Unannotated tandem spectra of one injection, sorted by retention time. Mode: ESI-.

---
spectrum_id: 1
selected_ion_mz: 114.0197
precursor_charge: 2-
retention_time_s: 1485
productMz: [52.019,53.912,64.213,72.009,72.993,96.009,101.085,103.566,103.825,114.020,132.300]
ab: [12,2,2,10,22,100,2,3,2,32,2]

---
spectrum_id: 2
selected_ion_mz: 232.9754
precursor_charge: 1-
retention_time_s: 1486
productMz: [59.013,188.986]
ab: [100,6]

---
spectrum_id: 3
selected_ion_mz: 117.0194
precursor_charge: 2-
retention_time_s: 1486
productMz: [59.013,73.029,99.009,117.019]
ab: [3,100,9,28]

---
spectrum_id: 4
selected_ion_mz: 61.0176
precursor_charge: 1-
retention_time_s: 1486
productMz: [60.988,60.993,61.018]
ab: [6,3,100]

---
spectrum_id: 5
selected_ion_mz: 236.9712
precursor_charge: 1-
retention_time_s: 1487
productMz: [59.013,133.968,177.958,194.982]
ab: [100,10,7,3]

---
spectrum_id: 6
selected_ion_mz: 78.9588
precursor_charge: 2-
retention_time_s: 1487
productMz: [78.959]
ab: [100]

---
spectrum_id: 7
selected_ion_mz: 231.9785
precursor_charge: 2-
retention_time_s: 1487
productMz: [59.013,187.989]
ab: [100,8]

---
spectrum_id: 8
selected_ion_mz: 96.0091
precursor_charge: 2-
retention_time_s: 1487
productMz: [50.988,52.019,57.389,61.907,64.451,67.224,67.363,68.014,69.228,77.969,78.396,78.959,82.173,83.040,91.634,96.009,102.596,102.818,111.049]
ab: [6,34,6,6,5,6,7,30,5,41,5,17,5,6,8,100,6,6,7]

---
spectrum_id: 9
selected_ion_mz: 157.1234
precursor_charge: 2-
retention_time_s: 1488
productMz: [54.538,57.034,58.708,59.013,59.865,60.560,63.390,64.761,73.950,75.008,78.218,93.133,94.496,97.066,101.649,104.508,113.061,113.097,139.077,157.124,171.365,174.033]
ab: [1,1,1,7,1,1,1,1,1,8,1,1,1,9,1,1,2,8,6,100,1,1]

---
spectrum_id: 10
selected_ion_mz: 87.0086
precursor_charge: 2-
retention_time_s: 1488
productMz: [51.112,53.561,58.273,63.200,71.439,80.032,80.357,84.790,87.009]
ab: [10,9,11,9,11,10,12,11,100]

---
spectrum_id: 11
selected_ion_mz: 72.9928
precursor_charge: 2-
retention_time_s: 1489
productMz: [50.310,51.849,60.400,60.966,69.942,70.714,70.791,72.993,74.992,87.003]
ab: [1,1,1,1,1,1,1,100,1,1]

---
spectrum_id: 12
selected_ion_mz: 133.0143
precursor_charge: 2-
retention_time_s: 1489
productMz: [59.013,71.013,72.993,76.970,89.024,115.004,133.014]
ab: [3,41,9,2,6,100,51]

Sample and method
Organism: Mus musculus
Acquired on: Thermo Exactive Plus Orbitrap
Study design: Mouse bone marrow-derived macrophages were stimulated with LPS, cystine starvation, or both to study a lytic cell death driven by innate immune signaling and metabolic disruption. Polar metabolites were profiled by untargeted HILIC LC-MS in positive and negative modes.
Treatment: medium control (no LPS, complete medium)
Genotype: wild type
Material: bone marrow-derived macrophages
Time: 9 h
Method: HILIC, negative mode
Dataset: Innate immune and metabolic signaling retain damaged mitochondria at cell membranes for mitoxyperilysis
